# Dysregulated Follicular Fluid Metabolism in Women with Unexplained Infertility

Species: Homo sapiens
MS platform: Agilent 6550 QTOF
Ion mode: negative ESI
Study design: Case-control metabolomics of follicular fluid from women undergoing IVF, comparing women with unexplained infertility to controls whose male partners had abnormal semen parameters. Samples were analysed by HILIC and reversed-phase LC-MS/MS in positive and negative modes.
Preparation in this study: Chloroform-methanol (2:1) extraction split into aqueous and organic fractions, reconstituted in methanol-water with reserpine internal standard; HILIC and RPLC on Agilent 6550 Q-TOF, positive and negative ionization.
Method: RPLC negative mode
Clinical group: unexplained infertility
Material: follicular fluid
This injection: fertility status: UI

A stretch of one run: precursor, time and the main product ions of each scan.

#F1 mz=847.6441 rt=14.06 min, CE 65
No.  MZ  Relative (%)
1  168.0415  100
2  169.0434  3

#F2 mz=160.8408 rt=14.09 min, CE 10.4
No.  MZ  Relative (%)
1  116.9909  35
2  118.0287  34
3  119.0332  14
4  160.8392  100

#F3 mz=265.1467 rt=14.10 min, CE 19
No.  MZ  Relative (%)
1  110.0209  5
2  116.9942  12
3  147.0068  14
4  148.8616  12
5  151.0372  5
6  159.0051  7
7  163.0011  6
8  178.9900  6
9  194.0852  9
10  198.9960  6
11  204.9886  6
12  206.9883  6
13  216.9891  32
14  226.9910  8
15  244.9871  9
16  246.9810  17
17  246.9966  11
18  265.1450  100

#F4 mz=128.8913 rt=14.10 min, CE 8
No.  MZ  Relative (%)
1  113.0362  14
2  128.8922  100

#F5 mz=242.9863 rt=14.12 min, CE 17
No.  MZ  Relative (%)
1  112.1392  35
2  128.9929  30
3  140.9942  33
4  154.9898  19
5  166.9877  21
6  176.9910  27
7  178.9897  26
8  184.9964  27
9  194.9809  21
10  204.9894  41
11  205.9512  24
12  216.9882  100
13  218.9833  20
14  222.9793  33
15  222.9917  31
16  224.9739  21
17  224.9923  27
18  242.9851  97

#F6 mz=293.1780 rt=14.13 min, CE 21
No.  MZ  Relative (%)
1  112.9853  11
2  130.9909  17
3  136.0898  10
4  140.9930  12
5  158.0110  9
6  178.9896  14
7  206.9872  16
8  226.9928  10
9  228.9886  20
10  229.0058  16
11  244.9783  9
12  248.9936  12
13  256.9845  20
14  260.9984  11
15  266.9850  19
16  272.9881  10
17  274.9954  13
18  293.1779  100

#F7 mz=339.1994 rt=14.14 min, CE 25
No.  MZ  Relative (%)
1  116.9935  11
2  119.0468  7
3  130.9939  10
4  183.0107  56
5  184.0174  15
6  216.9904  20
7  251.0082  7
8  252.9862  11
9  254.9850  17
10  256.9911  7
11  280.9818  8
12  283.0020  7
13  290.9847  7
14  300.9882  9
15  302.9860  14
16  318.9780  10
17  320.9971  7
18  339.1976  100

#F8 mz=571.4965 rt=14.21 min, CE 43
No.  MZ  Relative (%)
1  115.0211  65
2  132.9910  48
3  145.9775  100
4  148.8632  47
5  162.9792  64
6  219.0039  52
7  233.0053  49
8  255.0027  49
9  267.9794  51
10  276.9866  61
11  278.9883  47
12  280.9860  57
13  292.9768  78
14  338.9795  87
15  340.9243  67
16  344.9930  47
17  370.9918  53
18  552.9130  55

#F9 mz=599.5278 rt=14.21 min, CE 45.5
No.  MZ  Relative (%)
1  133.9086  63
2  152.9976  60
3  178.1040  64
4  186.1167  57
5  189.1968  62
6  221.1185  95
7  246.9928  85
8  259.9790  62
9  265.0104  61
10  287.0301  71
11  290.9940  71
12  316.9927  60
13  352.9739  64
14  354.9864  92
15  364.9741  100
16  376.9796  89
17  414.9815  72
18  476.9758  80

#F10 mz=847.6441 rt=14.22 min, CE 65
No.  MZ  Relative (%)
1  168.0418  100
2  169.0452  4

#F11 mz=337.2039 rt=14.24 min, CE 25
No.  MZ  Relative (%)
1  116.9955  20
2  142.9915  12
3  166.9881  13
4  183.0111  100
5  184.0176  20
6  204.9903  11
7  216.9872  13
8  232.9858  21
9  254.9871  17
10  256.9799  11
11  266.9865  16
12  276.9913  16
13  278.9830  30
14  296.9926  17
15  300.9863  13
16  316.9849  17
17  318.9741  14
18  337.2060  33

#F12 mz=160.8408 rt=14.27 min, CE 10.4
No.  MZ  Relative (%)
1  105.0706  17
2  129.8524  5
3  135.0096  23
4  142.9914  15
5  160.8404  100
